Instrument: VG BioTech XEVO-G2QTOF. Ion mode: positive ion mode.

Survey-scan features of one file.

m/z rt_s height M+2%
652.239 255 4.2e2 -
625.177 255 7.6e2 -
163.039 255 9.7e2 -
636.262 255 4.5e2 -
705.245 255 4.9e2 -
636.247 255 5.8e2 -
186.955 255 4.1e2 -
834.262 256 4.6e2 -
287.052 256 7.7e2 -
705.230 256 6.4e2 -
610.172 256 4.0e2 -
625.166 256 4.5e2 -
151.110 256 4.3e2 -
582.204 256 3.9e2 -
128.950 256 4.2e2 -
465.099 257 3.8e2 -
251.127 257 4.0e2 -
530.214 257 5.6e2 -
653.147 257 3.9e2 -
193.159 257 3.7e2 -
151.111 257 7.7e2 -
130.964 257 5.1e2 -
493.184 257 4.2e2 -
355.107 257 3.7e2 -
473.203 257 3.7e2 -
611.165 257 6.0e2 -
158.001 257 4.1e2 -
197.116 257 6.0e2 -
529.201 257 1.0e3 -
207.139 257 3.8e2 -
233.114 257 4.3e2 -
465.106 257 3.9e2 -
551.106 258 9.4e2 -
581.196 258 4.9e2 -
493.179 258 5.2e2 -
629.169 258 7.2e2 -
233.117 258 5.3e2 -
629.179 258 8.7e2 -
372.210 258 5.2e2 -
225.147 258 3.8e2 -
251.124 258 3.8e2 -
655.173 258 8.1e2 -
511.194 259 5.5e2 -
611.161 259 6.3e2 -
656.167 259 3.6e2 -
303.047 259 8.1e2 -
137.094 259 6.0e2 -
128.950 260 4.2e2 -
483.195 260 6.0e2 -
637.153 260 8.9e2 -
251.129 260 3.8e2 -
651.222 260 4.5e2 -
655.165 260 8.1e2 -
303.051 260 6.5e2 -
355.103 260 3.6e2 -
565.155 260 5.4e2 -
533.200 260 3.6e2 -
529.202 260 4.2e2 -
158.002 261 4.2e2 -
637.166 261 4.7e2 -
648.213 261 4.5e2 -
141.090 261 3.9e2 -
130.967 261 5.7e2 -
111.019 261 6.3e2 -
652.240 261 3.7e2 -
511.194 262 6.1e2 -
186.956 262 4.0e2 -
581.202 262 3.8e2 -
652.229 262 4.0e2 -
149.132 262 8.1e2 -
424.113 262 5.9e2 -
409.161 262 9.5e2 -
416.264 262 8.1e2 -
372.202 262 3.6e2 -
173.131 263 5.5e2 -
210.160 263 9.5e2 -
405.127 263 6.1e2 -
409.167 263 8.8e2 -
372.208 263 5.7e2 -
425.123 263 4.6e2 -
135.080 263 3.8e2 -
169.977 263 5.0e2 -
163.148 263 3.6e2 -
652.252 263 4.6e2 -
251.127 263 4.3e2 -
405.131 264 3.9e2 -
469.144 264 3.8e2 -
182.983 264 3.7e2 -
130.966 264 6.3e2 -
186.955 264 4.5e2 -
595.172 264 5.0e2 -
318.064 265 5.5e2 -
480.126 265 4.4e2 -
448.218 265 4.5e2 -
318.074 265 3.8e2 -
251.123 265 3.6e2 -
595.168 265 4.4e2 -
375.236 265 5.7e2 -
590.254 265 4.0e2 -
480.126 265 5.8e2 -
787.204 265 3.8e2 -
416.261 265 3.9e2 -
1019.404 265 5.0e2 -
450.101 265 4.1e2 -
409.159 266 8.9e2 -
251.127 266 5.8e2 -
499.196 266 6.0e2 -
158.004 266 5.3e2 -
409.155 266 5.1e2 -
610.158 266 4.4e2 -
141.091 266 5.3e2 -
375.239 266 3.6e2 -
371.205 267 1.0e3 -
1018.423 267 5.2e2 -
375.232 267 3.6e2 -
253.142 267 6.2e2 -
416.262 267 5.2e2 -
371.209 267 9.9e2 -
151.111 267 3.6e2 -
233.118 267 4.4e2 -
535.112 267 6.3e2 -
141.091 267 5.1e2 -
651.225 267 5.2e2 -
535.101 268 3.9e2 -
233.115 268 3.8e2 -
371.204 268 6.0e2 -
580.424 268 4.1e2 -
158.002 268 6.2e2 -
588.274 268 4.6e2 -
253.142 268 4.3e2 -
220.127 269 5.1e2 -
149.044 269 4.1e2 -
294.635 269 7.9e2 -
606.271 269 6.2e2 -
272.058 269 4.6e2 -
583.226 269 4.4e2 -
211.122 269 4.0e2 -
588.262 269 8.4e2 -
678.243 269 6.7e2 -
171.991 269 3.7e2 -
609.174 270 6.4e2 -
186.956 270 4.2e2 -
606.266 270 5.5e2 -
272.062 270 4.3e2 -
679.246 270 3.7e2 -
652.239 270 4.2e2 -
273.077 270 5.2e2 -
450.109 270 4.8e2 -
632.187 270 4.1e2 -
210.153 270 4.9e2 -
450.101 270 4.0e2 -
211.126 271 3.6e2 -
435.119 271 8.3e2 -
225.592 271 5.9e2 -
1020.418 271 4.6e2 -
121.102 271 3.9e2 -
424.104 271 3.6e2 -
424.124 271 5.4e2 -
638.254 271 4.8e2 -
450.118 271 4.8e2 -
410.164 271 7.0e2 -
353.197 271 4.1e2 -
372.211 271 6.5e2 -
163.148 272 6.7e2 -
417.263 272 4.2e2 -
425.121 272 4.2e2 -
741.401 272 7.2e2 -
210.157 272 9.4e2 -
211.170 272 7.4e2 -
595.312 272 6.9e2 -
193.155 272 4.1e2 -
135.079 272 6.8e2 -
121.100 272 4.2e2 -
424.118 272 7.2e2 -
211.167 272 9.2e2 -
778.248 272 4.6e2 -
638.264 272 4.2e2 -
629.142 272 4.1e2 -
1019.412 273 1.0e3 -
757.198 273 6.4e2 -
301.069 273 8.5e2 -
594.307 273 7.5e2 -
465.142 274 6.8e2 -
465.117 274 5.6e2 -
630.194 274 6.9e2 -
173.129 274 5.0e2 -
447.214 274 5.1e2 -
563.197 274 4.6e2 -
253.143 274 7.1e2 -
777.249 275 7.4e2 -
211.133 275 4.3e2 -
465.219 275 5.5e2 -
705.233 275 7.1e2 -
158.002 275 4.8e2 -
433.111 275 8.3e2 -
287.055 275 4.6e2 -
301.068 275 9.8e2 -
650.226 275 8.4e2 -
159.066 276 5.7e2 -
465.224 276 4.9e2 -
649.228 276 4.1e2 -
705.222 276 5.0e2 -
636.243 276 4.6e2 -
303.082 276 4.4e2 -
433.104 276 4.0e2 -
650.215 276 6.2e2 -
159.063 277 5.5e2 -
163.038 277 6.0e2 -
433.118 277 4.4e2 -
467.240 277 3.7e2 -
235.130 277 4.1e2 -
835.270 277 3.9e2 -
128.950 277 5.3e2 -
303.084 278 3.8e2 -
835.289 278 5.0e2 59
133.102 278 4.2e2 -
565.213 278 5.9e2 -
625.152 278 4.0e2 -
163.039 278 8.2e2 -
233.119 278 5.4e2 -
251.129 278 4.8e2 -
205.120 278 4.5e2 -
215.106 278 4.5e2 -
777.253 278 1.0e3 -
464.132 278 6.1e2 -
119.086 279 7.9e2 -
588.267 279 4.5e2 -
112.018 279 3.9e2 -
605.262 279 4.6e2 -
169.977 279 4.5e2 -
777.240 279 5.7e2 -
635.219 279 4.2e2 -
450.103 279 8.0e2 -
651.232 279 4.6e2 -
625.162 279 4.0e2 -
450.120 279 9.2e2 -
175.148 279 5.0e2 -
110.020 280 8.7e2 -
635.226 280 6.0e2 -
631.187 280 7.6e2 -
651.242 280 5.3e2 -
605.257 280 4.0e2 -
778.255 280 4.2e2 -
590.281 281 8.0e2 -
535.223 282 3.6e2 -
173.152 282 5.3e2 -
157.999 283 3.8e2 -
186.957 283 5.3e2 -
99.080 283 3.8e2 -
835.294 283 3.6e2 -
643.169 283 9.2e2 -
514.285 283 4.1e2 -
648.220 283 9.7e2 -
527.199 283 4.5e2 -
173.155 283 4.5e2 -
621.257 283 5.6e2 -
819.282 283 4.0e2 -
463.124 283 4.1e2 -
625.155 283 3.9e2 -
834.273 284 1.0e3 -
175.147 284 5.2e2 -
818.287 284 6.9e2 -
638.241 284 3.6e2 -
545.201 284 8.8e2 -
637.250 284 8.3e2 -
527.182 284 7.0e2 -
818.305 284 4.2e2 -
509.180 284 4.5e2 -
835.267 284 4.2e2 -
690.220 284 8.0e2 -
634.211 284 4.6e2 -
527.191 284 4.1e2 -
692.234 284 3.7e2 -
637.258 284 4.7e2 -
631.203 285 7.9e2 -
209.153 285 6.5e2 -
457.208 285 8.8e2 -
705.235 285 6.7e2 -
621.253 285 4.8e2 -
457.202 285 7.8e2 -
819.272 285 7.5e2 -
169.977 285 4.5e2 -
439.199 285 4.8e2 -
690.234 285 4.1e2 -
690.208 285 3.7e2 -
835.275 285 4.6e2 -
285.633 285 4.2e2 -
820.302 286 4.2e2 -
633.206 286 5.0e2 -
175.149 286 3.7e2 -
570.247 286 3.8e2 -
620.241 286 4.0e2 -
836.294 286 3.6e2 -
834.286 286 3.9e2 -
634.228 286 1.0e3 39
611.178 287 3.7e2 -
560.395 287 6.2e2 -
835.290 287 3.7e2 -
359.144 287 3.7e2 -
433.113 287 7.8e2 -
571.263 287 3.9e2 -
570.252 288 1.0e3 -
761.261 288 1.0e3 -
588.263 288 9.3e2 -
604.257 288 5.5e2 -
112.018 288 4.0e2 -
778.264 288 3.7e2 -
570.241 288 6.8e2 -
664.230 288 4.8e2 -
211.121 288 6.5e2 -
620.252 288 4.1e2 -
449.101 288 8.0e2 -
285.628 288 7.0e2 -
777.243 288 6.5e2 -
186.957 288 4.1e2 -
835.289 288 7.9e2 -
661.248 288 7.1e2 -
571.252 288 4.3e2 -
527.199 289 7.8e2 -
509.182 289 6.0e2 -
690.220 289 9.3e2 -
527.192 289 1.0e3 -
625.157 289 4.5e2 -
158.002 289 4.4e2 -
128.950 289 4.7e2 -
762.262 289 6.2e2 -
449.229 289 5.3e2 -
651.224 289 5.0e2 -
169.976 289 4.6e2 -
762.257 290 5.5e2 -
519.209 290 8.9e2 -
449.094 290 3.9e2 -
570.241 290 3.9e2 -
449.233 290 7.7e2 -
509.176 290 4.4e2 -
818.309 290 3.8e2 -
836.297 290 3.6e2 -
819.285 290 8.5e2 -
835.264 291 9.8e2 -
567.213 291 7.9e2 -
400.362 291 4.8e2 -
650.199 291 4.6e2 -
400.355 291 5.0e2 -
819.309 291 3.9e2 -
819.269 291 5.7e2 -
519.204 291 8.2e2 -
571.252 291 4.3e2 -
112.017 291 4.0e2 -
691.240 291 3.7e2 -
569.236 291 6.3e2 -
650.220 292 9.5e2 -
467.241 292 6.9e2 -
563.408 292 5.4e2 -
209.150 292 3.6e2 -
835.299 292 4.1e2 -
449.231 292 4.6e2 -
209.155 292 5.9e2 -
569.250 292 3.9e2 -
820.292 292 3.6e2 -
567.216 293 4.5e2 -
651.218 293 5.2e2 -
571.260 293 5.6e2 -
207.063 293 5.2e2 -
173.153 293 4.0e2 -
449.103 293 8.5e2 -
301.624 294 5.5e2 -
359.279 294 5.2e2 -
566.226 294 4.9e2 -
207.066 294 4.0e2 -
628.259 294 5.0e2 -
819.266 294 4.5e2 -
501.212 294 6.2e2 -
484.279 294 4.4e2 -
323.262 294 4.3e2 -
545.196 294 3.6e2 -
779.270 294 3.9e2 -
128.951 294 4.4e2 -
301.622 294 4.0e2 -
484.273 294 3.7e2 -
611.169 294 4.3e2 -
628.254 295 4.7e2 -
553.238 295 4.1e2 -
359.274 295 4.0e2 -
655.159 295 4.4e2 -
501.219 295 4.0e2 -
483.201 295 8.7e2 -
650.192 296 4.5e2 -
192.145 296 5.5e2 -
133.101 296 7.4e2 -
649.211 296 5.0e2 -
565.209 296 3.6e2 -
421.182 296 7.6e2 -
778.260 296 4.4e2 -
555.190 296 4.1e2 -
421.186 296 8.9e2 -
618.235 296 6.3e2 -
483.209 296 3.7e2 -
511.202 296 7.8e2 -
629.186 296 4.5e2 -
611.164 296 4.1e2 -
